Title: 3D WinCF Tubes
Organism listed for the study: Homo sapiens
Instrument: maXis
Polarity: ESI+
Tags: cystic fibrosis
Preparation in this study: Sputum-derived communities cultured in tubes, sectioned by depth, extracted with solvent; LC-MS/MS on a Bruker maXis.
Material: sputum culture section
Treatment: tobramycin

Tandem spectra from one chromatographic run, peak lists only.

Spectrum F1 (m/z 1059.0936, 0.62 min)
63.0762 -> I=27
77.9639 -> I=32
78.0675 -> I=26
93.0643 -> I=76
112.8863 -> I=27
121.0374 -> I=22
121.0599 -> I=754
122.0646 -> I=99
123.0649 -> I=26
138.0881 -> I=999
139.0917 -> I=131
532.0237 -> I=30
922.0101 -> I=273
922.1376 -> I=42
923.0211 -> I=41
924.0037 -> I=35

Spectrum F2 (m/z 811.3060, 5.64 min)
184.0706 -> I=99
262.9551 -> I=117
335.7871 -> I=87
365.0586 -> I=92
367.2381 -> I=106
409.1549 -> I=267
424.6873 -> I=119
425.0508 -> I=119
425.1343 -> I=999
425.1859 -> I=207
426.1377 -> I=339
427.1331 -> I=173
428.1347 -> I=188
482.9285 -> I=117
520.1067 -> I=88
583.3478 -> I=133
628.3889 -> I=92
735.7643 -> I=103

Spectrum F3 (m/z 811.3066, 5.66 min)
107.9602 -> I=87
134.9973 -> I=84
175.1046 -> I=81
184.0669 -> I=160
207.0020 -> I=82
367.2688 -> I=91
375.9751 -> I=85
409.1562 -> I=130
411.1787 -> I=77
425.1358 -> I=999
426.1360 -> I=370
427.1431 -> I=225
427.4190 -> I=77
441.2994 -> I=84
445.0383 -> I=88
458.9673 -> I=79
588.8149 -> I=81
639.8420 -> I=90

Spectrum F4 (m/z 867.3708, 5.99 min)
167.0036 -> I=20
187.0465 -> I=27
261.0501 -> I=20
268.0401 -> I=20
275.1917 -> I=19
384.7009 -> I=21
416.2321 -> I=20
437.1925 -> I=75
438.1903 -> I=49
452.9860 -> I=21
453.1653 -> I=999
454.0909 -> I=22
454.1732 -> I=306
455.1714 -> I=108
456.1665 -> I=49
507.7455 -> I=23
632.1412 -> I=20
740.4243 -> I=20

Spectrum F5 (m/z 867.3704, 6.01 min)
152.1466 -> I=13
176.0658 -> I=13
194.2457 -> I=17
207.9941 -> I=16
239.0394 -> I=14
281.1328 -> I=14
401.9795 -> I=14
437.1952 -> I=67
438.1944 -> I=43
439.2070 -> I=14
440.3284 -> I=13
453.1677 -> I=999
453.3492 -> I=16
454.1036 -> I=13
454.1714 -> I=290
455.1698 -> I=104
456.1681 -> I=33
650.2818 -> I=15

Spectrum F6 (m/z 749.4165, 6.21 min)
119.0789 -> I=78
120.0847 -> I=85
149.0169 -> I=77
184.0729 -> I=206
185.0184 -> I=85
200.9631 -> I=93
218.0155 -> I=72
219.1352 -> I=72
281.1228 -> I=81
284.1807 -> I=78
303.1456 -> I=84
367.0284 -> I=102
368.7590 -> I=77
410.1953 -> I=72
437.1904 -> I=999
438.1968 -> I=161
439.1869 -> I=137
621.0996 -> I=77

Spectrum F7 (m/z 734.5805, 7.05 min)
98.9780 -> I=90
142.0179 -> I=86
180.9076 -> I=125
184.0713 -> I=999
185.0734 -> I=99
304.7855 -> I=85
348.8730 -> I=81
408.1936 -> I=99
423.9865 -> I=79
436.2053 -> I=81
437.1939 -> I=249
463.8097 -> I=83
468.2124 -> I=83
490.2607 -> I=83
615.3134 -> I=81
636.2926 -> I=88
690.8878 -> I=86
703.3896 -> I=92

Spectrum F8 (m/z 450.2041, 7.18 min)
81.9511 -> I=161
91.0477 -> I=159
107.0812 -> I=460
119.0808 -> I=999
135.0745 -> I=283
136.0040 -> I=109
136.9282 -> I=101
137.1260 -> I=149
161.1274 -> I=101
165.0291 -> I=141
195.0919 -> I=109
197.0488 -> I=121
231.0312 -> I=117
263.1231 -> I=101
300.1046 -> I=103
331.6550 -> I=145
406.2000 -> I=151
447.2975 -> I=111

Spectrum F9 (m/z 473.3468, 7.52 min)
107.0781 -> I=143
137.0540 -> I=129
168.0384 -> I=140
171.1189 -> I=138
184.9775 -> I=120
187.1449 -> I=120
211.0344 -> I=122
223.0552 -> I=125
223.9646 -> I=138
224.2652 -> I=127
356.9467 -> I=118
399.3400 -> I=147
414.2663 -> I=140
456.2932 -> I=113
456.3696 -> I=125
468.2514 -> I=125
471.2198 -> I=127
473.3425 -> I=999

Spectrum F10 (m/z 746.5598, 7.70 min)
90.0627 -> I=81
121.0980 -> I=68
133.0810 -> I=75
137.1259 -> I=71
184.0704 -> I=999
184.0984 -> I=116
221.1368 -> I=68
227.0538 -> I=95
264.1556 -> I=73
264.2655 -> I=90
293.1714 -> I=73
337.2661 -> I=98
547.3325 -> I=195
601.5168 -> I=96
603.5342 -> I=493
604.5353 -> I=175
605.5557 -> I=94
746.5573 -> I=71

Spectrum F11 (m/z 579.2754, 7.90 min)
97.9836 -> I=130
128.9481 -> I=99
136.9909 -> I=93
164.9473 -> I=88
184.0823 -> I=104
193.0867 -> I=113
229.1013 -> I=93
270.1012 -> I=100
295.1899 -> I=100
298.1035 -> I=87
314.2273 -> I=119
336.2609 -> I=100
377.2480 -> I=92
446.2089 -> I=88
576.4149 -> I=125
576.5009 -> I=111
577.4242 -> I=168
579.2741 -> I=999

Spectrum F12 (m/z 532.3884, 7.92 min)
111.1101 -> I=164
149.9917 -> I=190
192.0384 -> I=168
231.1488 -> I=262
233.1963 -> I=221
238.0510 -> I=209
250.1092 -> I=161
254.0924 -> I=161
257.1913 -> I=202
275.8090 -> I=174
288.1860 -> I=187
324.2927 -> I=168
328.2136 -> I=187
337.1982 -> I=161
378.1209 -> I=212
391.1848 -> I=212
513.0946 -> I=206
532.3857 -> I=999

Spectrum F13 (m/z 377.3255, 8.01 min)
89.0524 -> I=452
122.0824 -> I=669
126.1417 -> I=478
143.0861 -> I=625
149.1819 -> I=504
164.0748 -> I=356
175.0334 -> I=391
182.0780 -> I=999
183.0875 -> I=452
185.0076 -> I=391
195.0888 -> I=356
195.1209 -> I=487
202.1032 -> I=695
250.0902 -> I=469
252.8738 -> I=565
348.3193 -> I=460
355.2127 -> I=408
359.3496 -> I=530

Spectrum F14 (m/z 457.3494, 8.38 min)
94.0835 -> I=59
130.0640 -> I=70
131.0673 -> I=58
141.0692 -> I=57
156.0737 -> I=57
168.0804 -> I=56
169.0780 -> I=63
210.0935 -> I=55
229.1613 -> I=60
249.2610 -> I=53
289.1788 -> I=54
297.2972 -> I=68
319.1617 -> I=55
326.2643 -> I=53
379.2773 -> I=55
382.3846 -> I=56
455.3711 -> I=101
457.3491 -> I=999

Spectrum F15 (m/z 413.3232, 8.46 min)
106.0702 -> I=117
135.1103 -> I=85
136.0710 -> I=114
149.0727 -> I=133
184.0681 -> I=135
186.0555 -> I=123
247.0533 -> I=85
253.2690 -> I=85
264.0555 -> I=92
264.2695 -> I=121
264.3138 -> I=96
267.1069 -> I=89
283.2666 -> I=89
298.2762 -> I=101
324.3211 -> I=98
362.7603 -> I=94
366.3394 -> I=96
413.3262 -> I=999

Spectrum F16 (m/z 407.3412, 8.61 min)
47.0381 -> I=38
86.0928 -> I=45
109.0952 -> I=32
173.0093 -> I=32
184.0723 -> I=220
185.0783 -> I=48
197.2219 -> I=33
260.1971 -> I=32
264.2667 -> I=149
265.2711 -> I=62
280.0413 -> I=35
310.3530 -> I=34
343.3001 -> I=33
347.1635 -> I=32
364.4328 -> I=34
405.2932 -> I=33
405.3281 -> I=42
407.3419 -> I=999

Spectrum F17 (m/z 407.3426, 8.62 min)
82.0573 -> I=34
86.0891 -> I=79
97.0982 -> I=44
105.0716 -> I=32
109.0939 -> I=60
112.0510 -> I=34
121.0975 -> I=34
136.9957 -> I=37
182.0809 -> I=168
184.0706 -> I=203
195.0897 -> I=49
196.0938 -> I=44
264.2661 -> I=91
265.2686 -> I=43
266.1694 -> I=36
322.1775 -> I=34
405.3180 -> I=32
407.3434 -> I=999

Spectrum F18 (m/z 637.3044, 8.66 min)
104.0997 -> I=128
140.0725 -> I=141
141.0688 -> I=273
150.0940 -> I=126
170.9236 -> I=143
239.0489 -> I=139
239.1196 -> I=165
251.1069 -> I=139
312.2957 -> I=126
335.2446 -> I=126
337.0228 -> I=179
393.0923 -> I=135
394.0997 -> I=149
525.1808 -> I=347
581.2402 -> I=999
582.2435 -> I=487
583.2419 -> I=133
637.3071 -> I=245

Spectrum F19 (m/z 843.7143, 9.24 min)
86.0890 -> I=83
104.1033 -> I=83
146.9790 -> I=119
163.1142 -> I=81
184.0699 -> I=999
185.0723 -> I=120
264.2613 -> I=139
305.3152 -> I=83
305.9790 -> I=90
339.2856 -> I=79
410.3671 -> I=84
411.3642 -> I=100
598.6718 -> I=80
599.4826 -> I=113
603.5353 -> I=103
661.6062 -> I=182
666.6535 -> I=87
727.4309 -> I=78

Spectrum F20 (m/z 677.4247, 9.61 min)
236.0985 -> I=75
280.0831 -> I=79
393.1527 -> I=116
495.2697 -> I=117
505.2731 -> I=127
506.2812 -> I=78
507.2758 -> I=67
551.3248 -> I=136
561.3427 -> I=72
565.2928 -> I=132
607.3892 -> I=173
617.3978 -> I=288
618.4048 -> I=193
664.4615 -> I=72
674.4811 -> I=67
675.4427 -> I=67
675.4781 -> I=86
677.4217 -> I=999

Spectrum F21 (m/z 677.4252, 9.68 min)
225.1022 -> I=170
226.0406 -> I=150
279.0851 -> I=225
286.1315 -> I=141
293.3010 -> I=141
495.2733 -> I=157
505.2758 -> I=365
548.2960 -> I=146
551.3324 -> I=327
552.3366 -> I=172
565.2897 -> I=164
565.6486 -> I=159
607.3935 -> I=435
617.4032 -> I=367
618.4088 -> I=272
675.4487 -> I=170
675.6631 -> I=150
677.4209 -> I=999

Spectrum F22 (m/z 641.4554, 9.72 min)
234.1442 -> I=353
244.1307 -> I=239
251.1350 -> I=295
253.1393 -> I=331
260.1265 -> I=309
262.1422 -> I=342
278.1367 -> I=537
280.1517 -> I=481
298.1642 -> I=593
299.1692 -> I=314
317.1982 -> I=423
322.1642 -> I=242
335.1928 -> I=334
364.2516 -> I=278
466.3336 -> I=278
477.3131 -> I=999
478.3168 -> I=601
641.4463 -> I=579

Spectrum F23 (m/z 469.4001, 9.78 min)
97.0589 -> I=263
107.0429 -> I=218
109.0964 -> I=222
125.0524 -> I=255
136.1087 -> I=354
137.0947 -> I=182
137.1132 -> I=193
153.0504 -> I=999
155.1030 -> I=199
164.1037 -> I=730
168.1040 -> I=218
171.0658 -> I=189
182.1145 -> I=415
190.0811 -> I=176
208.0918 -> I=280
210.1091 -> I=885
211.1113 -> I=164
228.1261 -> I=211

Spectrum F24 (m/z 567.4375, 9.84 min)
147.0422 -> I=38
147.1121 -> I=44
174.1226 -> I=211
175.1076 -> I=112
176.1122 -> I=44
202.1215 -> I=470
203.1216 -> I=76
204.1339 -> I=57
220.1325 -> I=293
221.1322 -> I=77
230.1173 -> I=180
231.1193 -> I=54
248.1273 -> I=999
249.1290 -> I=179
266.1378 -> I=631
267.1415 -> I=142
268.1461 -> I=51
425.3945 -> I=61

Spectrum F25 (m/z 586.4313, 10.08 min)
149.0546 -> I=231
163.0677 -> I=400
167.0625 -> I=261
181.0451 -> I=275
189.0502 -> I=240
193.0476 -> I=242
207.0651 -> I=415
209.0769 -> I=396
211.0608 -> I=273
213.0749 -> I=999
225.0759 -> I=192
226.0788 -> I=227
235.0592 -> I=328
253.0675 -> I=597
254.0704 -> I=194
263.1285 -> I=204
309.1347 -> I=252
584.6038 -> I=181

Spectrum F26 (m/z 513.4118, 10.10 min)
121.0939 -> I=38
135.1128 -> I=40
163.0710 -> I=44
176.8662 -> I=39
205.1187 -> I=56
251.1637 -> I=59
256.2575 -> I=48
267.7185 -> I=47
269.2624 -> I=41
273.8056 -> I=41
336.8117 -> I=50
368.3593 -> I=40
401.6733 -> I=49
415.2924 -> I=45
429.8060 -> I=38
511.3918 -> I=45
511.8666 -> I=73
513.4116 -> I=999

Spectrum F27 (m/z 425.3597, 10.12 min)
133.0755 -> I=59
139.1094 -> I=81
161.1298 -> I=53
178.1321 -> I=68
184.0869 -> I=29
193.7751 -> I=65
251.1164 -> I=48
252.9847 -> I=30
253.0068 -> I=35
255.0218 -> I=52
276.8996 -> I=74
302.1603 -> I=45
327.2996 -> I=45
358.1941 -> I=48
365.1942 -> I=60
383.1628 -> I=56
423.4377 -> I=37
425.3603 -> I=999

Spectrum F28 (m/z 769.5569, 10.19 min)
120.9597 -> I=108
124.9957 -> I=91
146.9777 -> I=165
184.0711 -> I=999
295.1127 -> I=91
316.1559 -> I=101
334.1619 -> I=210
335.1678 -> I=139
337.1245 -> I=90
350.1579 -> I=86
352.1766 -> I=355
408.2369 -> I=149
573.4774 -> I=110
625.5172 -> I=137
627.5364 -> I=177
628.5406 -> I=205
758.5756 -> I=89
767.5483 -> I=91

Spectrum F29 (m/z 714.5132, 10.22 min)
85.0960 -> I=124
98.9781 -> I=111
113.1247 -> I=147
184.0717 -> I=391
265.2617 -> I=187
269.0987 -> I=111
282.2712 -> I=113
307.0803 -> I=285
324.1608 -> I=115
327.1706 -> I=125
335.1505 -> I=129
339.2882 -> I=141
381.1564 -> I=175
398.2230 -> I=117
575.5069 -> I=195
576.5078 -> I=175
577.5170 -> I=999
712.4744 -> I=184

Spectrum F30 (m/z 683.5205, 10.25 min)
101.0667 -> I=202
187.0733 -> I=155
205.0813 -> I=253
233.0825 -> I=150
251.0896 -> I=735
262.1428 -> I=186
269.1012 -> I=723
270.1047 -> I=200
280.1587 -> I=184
290.1353 -> I=365
306.1353 -> I=166
307.1501 -> I=205
308.1493 -> I=999
309.1441 -> I=359
311.1134 -> I=229
325.1618 -> I=447
383.2372 -> I=144
627.4335 -> I=159

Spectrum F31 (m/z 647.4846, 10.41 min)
113.0845 -> I=131
176.0584 -> I=162
237.0465 -> I=133
240.2741 -> I=140
259.1049 -> I=118
264.2709 -> I=180
278.1883 -> I=127
341.2996 -> I=144
362.4169 -> I=138
363.1798 -> I=144
389.2537 -> I=124
475.3498 -> I=180
537.3786 -> I=133
539.3915 -> I=140
644.6175 -> I=182
645.4735 -> I=318
645.6315 -> I=127
647.4833 -> I=999

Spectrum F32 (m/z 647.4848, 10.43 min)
124.0806 -> I=118
191.0646 -> I=110
262.2528 -> I=190
263.2604 -> I=126
264.2676 -> I=306
270.7485 -> I=112
283.2737 -> I=93
285.2444 -> I=93
333.0463 -> I=98
342.1516 -> I=96
419.2269 -> I=91
491.3260 -> I=107
517.3922 -> I=94
587.5439 -> I=107
644.6123 -> I=192
645.4816 -> I=137
645.6021 -> I=313
647.4798 -> I=999

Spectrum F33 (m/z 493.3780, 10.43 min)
109.0648 -> I=145
133.0985 -> I=122
177.0962 -> I=106
181.0466 -> I=456
182.1128 -> I=137
185.0944 -> I=137
327.2493 -> I=106
398.4883 -> I=117
405.3247 -> I=999
405.3774 -> I=117
406.3301 -> I=315
407.3401 -> I=145
421.2236 -> I=145
433.3229 -> I=765
434.3229 -> I=467
451.3320 -> I=421
491.2511 -> I=109
493.3794 -> I=115

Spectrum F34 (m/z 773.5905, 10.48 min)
109.0952 -> I=59
124.9947 -> I=89
162.9545 -> I=56
171.0980 -> I=57
184.0704 -> I=999
185.0776 -> I=55
332.1802 -> I=92
337.2863 -> I=59
373.1400 -> I=61
389.2181 -> I=63
479.3256 -> I=55
577.5117 -> I=81
630.5715 -> I=56
769.5368 -> I=72
769.5958 -> I=61
770.5317 -> I=78
771.6140 -> I=294
773.5825 -> I=139

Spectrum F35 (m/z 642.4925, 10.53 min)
85.0592 -> I=197
150.1062 -> I=180
163.0718 -> I=295
181.0429 -> I=261
181.0806 -> I=365
182.0445 -> I=182
209.0797 -> I=394
228.1606 -> I=182
235.0559 -> I=408
236.0617 -> I=200
253.0690 -> I=999
254.0684 -> I=235
271.0888 -> I=194
313.2695 -> I=223
353.2527 -> I=197
507.4009 -> I=237
539.4323 -> I=206
640.5346 -> I=246

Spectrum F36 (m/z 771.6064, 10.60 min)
95.0792 -> I=153
104.0530 -> I=107
120.9626 -> I=121
124.0827 -> I=182
146.9823 -> I=127
184.0701 -> I=999
191.1304 -> I=110
326.1998 -> I=110
341.3069 -> I=190
418.0715 -> I=107
481.3221 -> I=107
496.3703 -> I=109
603.5742 -> I=107
627.5336 -> I=116
627.5767 -> I=116
630.5482 -> I=174
769.4771 -> I=125
771.6095 -> I=277

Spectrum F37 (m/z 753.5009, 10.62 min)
102.0676 -> I=92
116.0610 -> I=96
136.0988 -> I=87
146.9789 -> I=175
181.0465 -> I=197
184.0705 -> I=999
253.0659 -> I=197
271.1080 -> I=102
489.3137 -> I=87
495.4050 -> I=92
551.5100 -> I=113
573.4908 -> I=105
576.5019 -> I=93
696.4936 -> I=117
710.4171 -> I=118
711.4401 -> I=104
713.7165 -> I=89
725.5410 -> I=109

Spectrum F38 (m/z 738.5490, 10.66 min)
105.0673 -> I=18
117.0032 -> I=18
120.9601 -> I=26
164.0070 -> I=32
184.0712 -> I=105
185.0734 -> I=29
338.2137 -> I=17
484.3339 -> I=22
559.5014 -> I=21
577.5070 -> I=23
578.5213 -> I=28
599.4955 -> I=26
600.5843 -> I=21
607.8549 -> I=20
696.4519 -> I=26
735.5607 -> I=26
736.4922 -> I=18
738.5485 -> I=999

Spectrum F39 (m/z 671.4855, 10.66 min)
97.1020 -> I=134
119.0796 -> I=87
146.9759 -> I=84
149.1359 -> I=79
168.1205 -> I=83
180.1487 -> I=107
239.1687 -> I=73
282.2765 -> I=74
294.2095 -> I=90
333.2028 -> I=107
335.2153 -> I=88
336.2242 -> I=79
339.2887 -> I=90
533.4206 -> I=75
615.4849 -> I=76
665.1137 -> I=80
668.5852 -> I=117
671.4859 -> I=999

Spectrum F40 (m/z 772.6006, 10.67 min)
89.0993 -> I=147
91.0521 -> I=117
95.0793 -> I=110
98.9779 -> I=110
152.1148 -> I=117
184.0722 -> I=999
185.0742 -> I=160
186.0784 -> I=117
335.2133 -> I=121
341.2994 -> I=156
445.3231 -> I=110
509.3775 -> I=110
628.5271 -> I=131
644.5364 -> I=121
653.6726 -> I=119
711.5308 -> I=158
769.5740 -> I=130
772.6029 -> I=264

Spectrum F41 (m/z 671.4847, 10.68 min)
111.0756 -> I=128
117.0614 -> I=109
119.0814 -> I=184
123.0730 -> I=119
133.0840 -> I=125
177.1598 -> I=109
256.2614 -> I=115
274.2697 -> I=119
282.3077 -> I=123
337.2752 -> I=107
339.2896 -> I=109
341.2896 -> I=123
363.2343 -> I=144
396.2655 -> I=105
435.3046 -> I=134
443.3918 -> I=105
669.5056 -> I=134
671.4872 -> I=999

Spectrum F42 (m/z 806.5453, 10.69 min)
146.9791 -> I=275
184.0696 -> I=884
203.1250 -> I=265
369.2411 -> I=170
398.3774 -> I=165
511.3990 -> I=212
511.9475 -> I=167
623.4947 -> I=170
624.5059 -> I=202
738.5553 -> I=999
739.5491 -> I=744
740.5546 -> I=380
749.5095 -> I=190
750.3080 -> I=170
803.5518 -> I=170
803.5981 -> I=225
803.6476 -> I=207
804.5457 -> I=210

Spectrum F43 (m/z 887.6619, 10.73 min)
226.8776 -> I=118
264.1369 -> I=130
277.2112 -> I=141
283.0179 -> I=136
283.9940 -> I=141
307.9834 -> I=197
332.2058 -> I=127
395.1905 -> I=118
448.2192 -> I=134
523.3134 -> I=136
603.5709 -> I=123
605.4379 -> I=118
663.0131 -> I=125
701.4937 -> I=118
738.5529 -> I=118
776.5383 -> I=134
795.6447 -> I=136
887.6552 -> I=999

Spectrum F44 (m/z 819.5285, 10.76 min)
184.0706 -> I=315
250.0845 -> I=157
265.1141 -> I=340
287.0875 -> I=160
306.0988 -> I=243
307.1221 -> I=179
310.1324 -> I=190
323.1119 -> I=290
380.1863 -> I=207
620.5266 -> I=174
635.6360 -> I=171
721.1297 -> I=157
815.5671 -> I=168
816.5668 -> I=361
816.6391 -> I=254
817.5592 -> I=312
817.5969 -> I=284
819.5228 -> I=999

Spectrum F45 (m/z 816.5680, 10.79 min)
184.0702 -> I=760
185.0755 -> I=239
259.0916 -> I=150
264.2646 -> I=415
281.1024 -> I=161
293.1757 -> I=215
306.1026 -> I=143
323.1107 -> I=678
361.1657 -> I=143
379.1653 -> I=163
468.3852 -> I=154
597.8369 -> I=137
634.6267 -> I=198
728.5106 -> I=139
813.5526 -> I=434
813.6044 -> I=172
814.5585 -> I=417
816.5612 -> I=999

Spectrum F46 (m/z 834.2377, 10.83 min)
184.0703 -> I=598
239.0938 -> I=327
285.0042 -> I=171
299.0615 -> I=467
300.0588 -> I=223
355.0667 -> I=999
356.0690 -> I=194
357.0665 -> I=205
359.0267 -> I=210
360.0230 -> I=169
415.0342 -> I=241
429.0945 -> I=250
430.0988 -> I=194
503.1088 -> I=196
773.5147 -> I=311
830.6224 -> I=248
831.6211 -> I=228
832.5834 -> I=189

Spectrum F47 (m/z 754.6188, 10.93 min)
60.9146 -> I=39
101.0658 -> I=39
146.9779 -> I=80
163.0686 -> I=55
173.1059 -> I=39
184.0708 -> I=999
253.0680 -> I=150
295.0842 -> I=46
307.1533 -> I=40
496.3452 -> I=53
542.4951 -> I=46
573.4945 -> I=47
695.4615 -> I=45
697.4998 -> I=51
709.3804 -> I=42
709.4591 -> I=43
710.3877 -> I=45
711.3863 -> I=57

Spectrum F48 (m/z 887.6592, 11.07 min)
185.1137 -> I=123
233.1879 -> I=118
293.2029 -> I=143
306.9866 -> I=116
309.1044 -> I=118
325.0993 -> I=183
365.2001 -> I=116
382.1605 -> I=116
409.1747 -> I=123
498.3091 -> I=134
505.3135 -> I=116
533.2600 -> I=114
773.9498 -> I=152
776.5068 -> I=120
834.5858 -> I=109
885.6021 -> I=134
885.7204 -> I=114
887.6559 -> I=999

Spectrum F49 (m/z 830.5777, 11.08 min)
184.0712 -> I=155
229.0085 -> I=102
295.1139 -> I=194
296.1201 -> I=130
299.0607 -> I=139
302.1886 -> I=109
321.1047 -> I=116
335.1682 -> I=112
352.1748 -> I=251
355.0693 -> I=191
356.0723 -> I=133
429.0840 -> I=125
651.5162 -> I=126
762.4813 -> I=109
769.5406 -> I=116
826.6627 -> I=109
828.5626 -> I=752
830.5740 -> I=999

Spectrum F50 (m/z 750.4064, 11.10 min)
164.0014 -> I=110
181.0463 -> I=81
184.0700 -> I=227
251.0889 -> I=71
345.8567 -> I=50
426.0553 -> I=59
543.5811 -> I=51
575.3531 -> I=69
709.3821 -> I=999
710.3835 -> I=592
710.4531 -> I=63
710.4623 -> I=69
711.3774 -> I=493
712.3806 -> I=262
746.5317 -> I=69
747.5037 -> I=106
748.5085 -> I=63
750.4100 -> I=73

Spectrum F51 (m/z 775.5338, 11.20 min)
83.0797 -> I=137
99.0888 -> I=111
171.1135 -> I=117
175.1494 -> I=123
184.0706 -> I=489
325.0883 -> I=135
333.2098 -> I=119
362.7156 -> I=123
392.2973 -> I=131
439.3703 -> I=152
550.9898 -> I=113
597.4835 -> I=135
641.5194 -> I=133
713.4578 -> I=121
771.6100 -> I=137
773.5845 -> I=325
773.6611 -> I=113
775.5327 -> I=999

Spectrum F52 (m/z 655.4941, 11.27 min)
123.1085 -> I=132
225.0758 -> I=253
234.1968 -> I=159
243.0865 -> I=132
263.1153 -> I=236
275.1532 -> I=135
277.2179 -> I=154
287.2529 -> I=130
294.2045 -> I=236
298.2691 -> I=164
311.3417 -> I=135
317.2127 -> I=159
352.2455 -> I=135
407.3312 -> I=149
545.3905 -> I=130
636.5443 -> I=149
652.6041 -> I=176
655.4896 -> I=999

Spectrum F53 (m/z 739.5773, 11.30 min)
164.0040 -> I=215
205.0855 -> I=231
216.1358 -> I=131
233.0752 -> I=160
251.0905 -> I=687
262.1450 -> I=235
264.2629 -> I=138
269.1012 -> I=506
290.1391 -> I=219
306.1320 -> I=327
308.1472 -> I=999
310.1607 -> I=155
311.1122 -> I=147
381.2225 -> I=138
475.2936 -> I=134
603.5346 -> I=141
684.5274 -> I=137
739.5663 -> I=147

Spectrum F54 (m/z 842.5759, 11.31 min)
121.0593 -> I=68
123.0864 -> I=74
125.0771 -> I=68
184.0688 -> I=98
309.1323 -> I=144
319.1592 -> I=72
346.1607 -> I=237
346.2089 -> I=90
348.1672 -> I=87
366.1846 -> I=91
562.5052 -> I=69
566.3636 -> I=71
597.4749 -> I=80
599.5015 -> I=72
649.4528 -> I=70
731.4696 -> I=98
782.5548 -> I=137
842.5768 -> I=999

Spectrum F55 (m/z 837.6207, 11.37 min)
146.9786 -> I=303
184.0715 -> I=199
226.9465 -> I=160
243.0894 -> I=130
295.1051 -> I=152
300.1554 -> I=395
318.1775 -> I=183
319.1832 -> I=134
328.1511 -> I=147
346.1637 -> I=999
347.1666 -> I=229
357.0632 -> I=130
364.1764 -> I=762
365.1828 -> I=237
424.1915 -> I=126
435.3217 -> I=122
781.5659 -> I=149
833.6006 -> I=126

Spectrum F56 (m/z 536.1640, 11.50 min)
147.0627 -> I=224
149.0411 -> I=524
150.0386 -> I=140
167.0499 -> I=176
221.0804 -> I=182
239.0936 -> I=211
265.0289 -> I=169
281.0511 -> I=448
281.2910 -> I=211
282.2794 -> I=175
283.0410 -> I=175
299.0601 -> I=999
300.0588 -> I=153
344.9727 -> I=326
345.0309 -> I=153
359.0259 -> I=342
360.0262 -> I=176
416.0431 -> I=171

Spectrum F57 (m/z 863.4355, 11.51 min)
90.1194 -> I=162
101.0655 -> I=145
120.0832 -> I=142
135.0759 -> I=142
159.1125 -> I=165
282.1441 -> I=147
364.1707 -> I=162
412.1711 -> I=162
413.2148 -> I=226
415.2247 -> I=155
418.2265 -> I=145
427.2474 -> I=248
428.2535 -> I=196
429.2537 -> I=204
480.2592 -> I=145
494.9548 -> I=152
543.5168 -> I=157
863.4337 -> I=999

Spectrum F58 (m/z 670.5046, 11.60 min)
109.0955 -> I=103
133.0809 -> I=103
162.9955 -> I=104
206.1399 -> I=97
211.9889 -> I=95
219.2128 -> I=104
240.0898 -> I=84
276.1167 -> I=83
278.7395 -> I=84
279.2309 -> I=125
292.2408 -> I=89
334.1876 -> I=115
386.4046 -> I=101
458.3006 -> I=84
558.3759 -> I=173
618.9248 -> I=83
666.6056 -> I=87
670.5030 -> I=999

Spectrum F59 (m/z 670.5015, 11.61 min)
101.9630 -> I=43
157.1205 -> I=53
168.0359 -> I=43
204.1353 -> I=41
212.2346 -> I=49
233.0269 -> I=40
251.1452 -> I=47
277.1330 -> I=45
279.1208 -> I=45
311.2889 -> I=61
341.3107 -> I=47
436.1019 -> I=54
446.2468 -> I=153
448.2655 -> I=45
556.1210 -> I=49
558.3802 -> I=203
559.3843 -> I=105
670.4991 -> I=999

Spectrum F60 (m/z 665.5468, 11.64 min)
117.0850 -> I=219
119.0485 -> I=219
121.0611 -> I=204
174.1230 -> I=275
177.1226 -> I=179
193.0122 -> I=213
202.1217 -> I=295
204.1364 -> I=809
205.1407 -> I=176
226.0725 -> I=193
232.1344 -> I=173
240.1721 -> I=179
276.0468 -> I=173
276.1202 -> I=999
277.1242 -> I=182
311.2883 -> I=199
662.6205 -> I=176
663.4610 -> I=241

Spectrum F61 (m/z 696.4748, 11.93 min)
95.0816 -> I=163
166.1218 -> I=195
256.2685 -> I=166
363.1785 -> I=253
399.1406 -> I=187
455.1972 -> I=488
475.3071 -> I=190
511.2634 -> I=651
512.2652 -> I=219
567.3226 -> I=614
623.3878 -> I=957
624.3878 -> I=999
625.3935 -> I=224
629.4529 -> I=171
631.4840 -> I=169
645.3770 -> I=477
694.5463 -> I=198
694.6263 -> I=322

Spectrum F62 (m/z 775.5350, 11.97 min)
101.0658 -> I=158
184.0734 -> I=118
221.0797 -> I=112
267.0845 -> I=100
285.0953 -> I=255
286.0952 -> I=125
318.1588 -> I=134
319.1524 -> I=93
341.1612 -> I=206
341.1936 -> I=98
366.0100 -> I=96
567.3217 -> I=102
721.4650 -> I=100
767.6038 -> I=92
771.6144 -> I=105
772.6154 -> I=195
773.5997 -> I=176
775.5369 -> I=999

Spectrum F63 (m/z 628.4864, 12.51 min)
123.1082 -> I=83
162.0395 -> I=75
211.9592 -> I=71
258.0081 -> I=73
263.2325 -> I=78
282.1172 -> I=83
292.2125 -> I=72
297.0679 -> I=81
300.1354 -> I=72
313.2773 -> I=69
356.0753 -> I=75
409.7892 -> I=85
512.3431 -> I=83
560.4456 -> I=78
560.5000 -> I=999
561.5060 -> I=544
562.4977 -> I=155
626.4137 -> I=107

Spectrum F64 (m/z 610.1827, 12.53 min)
147.0633 -> I=296
149.0408 -> I=450
221.0835 -> I=472
225.0399 -> I=252
239.0938 -> I=425
266.9975 -> I=305
281.0516 -> I=533
282.0533 -> I=269
285.0052 -> I=906
286.0056 -> I=329
299.0613 -> I=606
355.0661 -> I=999
356.0692 -> I=768
357.0625 -> I=656
400.9877 -> I=489
415.0416 -> I=398
416.0362 -> I=365
418.9901 -> I=464

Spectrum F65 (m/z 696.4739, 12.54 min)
156.0925 -> I=53
159.1247 -> I=49
226.9516 -> I=59
236.1285 -> I=54
241.0504 -> I=54
251.1348 -> I=67
253.0696 -> I=50
307.1874 -> I=58
331.1909 -> I=52
444.1781 -> I=50
455.3368 -> I=57
560.5017 -> I=999
561.5064 -> I=266
562.5086 -> I=125
567.3127 -> I=52
581.3754 -> I=57
650.9861 -> I=51
694.6304 -> I=76

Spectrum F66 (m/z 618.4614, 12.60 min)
89.0564 -> I=111
133.0781 -> I=105
255.2224 -> I=117
315.2507 -> I=98
356.0686 -> I=107
360.0709 -> I=124
361.0560 -> I=94
362.0425 -> I=83
377.0906 -> I=92
387.3932 -> I=96
552.3259 -> I=109
560.4976 -> I=999
561.5119 -> I=167
562.1439 -> I=100
562.5063 -> I=145
615.5770 -> I=98
616.2020 -> I=102
616.5784 -> I=156

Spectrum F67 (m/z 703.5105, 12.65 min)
101.0655 -> I=66
117.0510 -> I=70
184.0707 -> I=499
253.0640 -> I=57
293.2124 -> I=67
309.1212 -> I=52
309.2994 -> I=52
479.2590 -> I=52
479.2911 -> I=74
547.8257 -> I=56
560.5001 -> I=83
561.5047 -> I=72
562.5229 -> I=63
591.3810 -> I=321
647.4479 -> I=66
699.5919 -> I=57
701.5898 -> I=65
703.5115 -> I=999

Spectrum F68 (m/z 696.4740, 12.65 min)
181.0464 -> I=194
191.0618 -> I=78
209.0769 -> I=108
235.0578 -> I=87
253.0689 -> I=221
253.1059 -> I=62
277.0948 -> I=64
294.2003 -> I=63
309.1275 -> I=99
362.2309 -> I=69
365.1838 -> I=64
408.3177 -> I=67
560.5005 -> I=999
561.5010 -> I=482
561.5833 -> I=82
562.5047 -> I=150
578.1840 -> I=62
694.6246 -> I=169

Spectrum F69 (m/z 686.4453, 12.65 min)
123.1126 -> I=140
124.0806 -> I=119
147.0483 -> I=119
153.0701 -> I=169
177.0486 -> I=140
184.2002 -> I=160
210.1139 -> I=142
211.2189 -> I=119
213.0662 -> I=121
216.9165 -> I=112
241.0724 -> I=114
284.2917 -> I=155
378.1675 -> I=112
560.0646 -> I=144
560.5002 -> I=999
561.5055 -> I=357
562.4958 -> I=130
684.5735 -> I=135

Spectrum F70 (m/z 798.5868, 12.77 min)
153.0901 -> I=156
169.0010 -> I=121
191.0897 -> I=125
200.9468 -> I=119
253.0645 -> I=137
327.1468 -> I=149
423.2422 -> I=129
435.9272 -> I=139
491.3842 -> I=127
496.8515 -> I=156
537.4959 -> I=121
560.4990 -> I=207
561.5028 -> I=217
623.4916 -> I=125
737.4547 -> I=147
795.6145 -> I=299
796.6116 -> I=258
798.5850 -> I=999

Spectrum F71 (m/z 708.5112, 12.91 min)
127.1083 -> I=86
184.0733 -> I=164
302.2227 -> I=91
439.2036 -> I=109
440.1991 -> I=119
495.2653 -> I=394
496.2677 -> I=198
551.3275 -> I=686
552.3328 -> I=151
553.3326 -> I=91
607.3895 -> I=999
608.3911 -> I=403
609.3979 -> I=103
663.4557 -> I=632
664.4570 -> I=411
665.4590 -> I=86
705.5118 -> I=264
708.5197 -> I=75

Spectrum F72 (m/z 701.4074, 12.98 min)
88.0984 -> I=76
157.1229 -> I=77
158.9672 -> I=86
184.0709 -> I=999
222.8741 -> I=106
253.0683 -> I=176
259.2360 -> I=87
267.0068 -> I=89
304.1543 -> I=99
309.1282 -> I=87
322.1704 -> I=86
366.2299 -> I=80
415.9898 -> I=76
462.2817 -> I=141
495.2603 -> I=77
514.8575 -> I=82
697.6813 -> I=92
701.4123 -> I=221

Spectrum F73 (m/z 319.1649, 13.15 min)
131.0540 -> I=126
153.0974 -> I=129
158.0563 -> I=146
158.0988 -> I=146
161.1074 -> I=168
197.0908 -> I=255
213.1100 -> I=215
236.1034 -> I=226
237.1074 -> I=244
238.1048 -> I=148
253.1622 -> I=113
260.0978 -> I=117
261.1183 -> I=111
262.1042 -> I=131
278.1087 -> I=122
278.1400 -> I=168
301.1837 -> I=140
319.1658 -> I=999
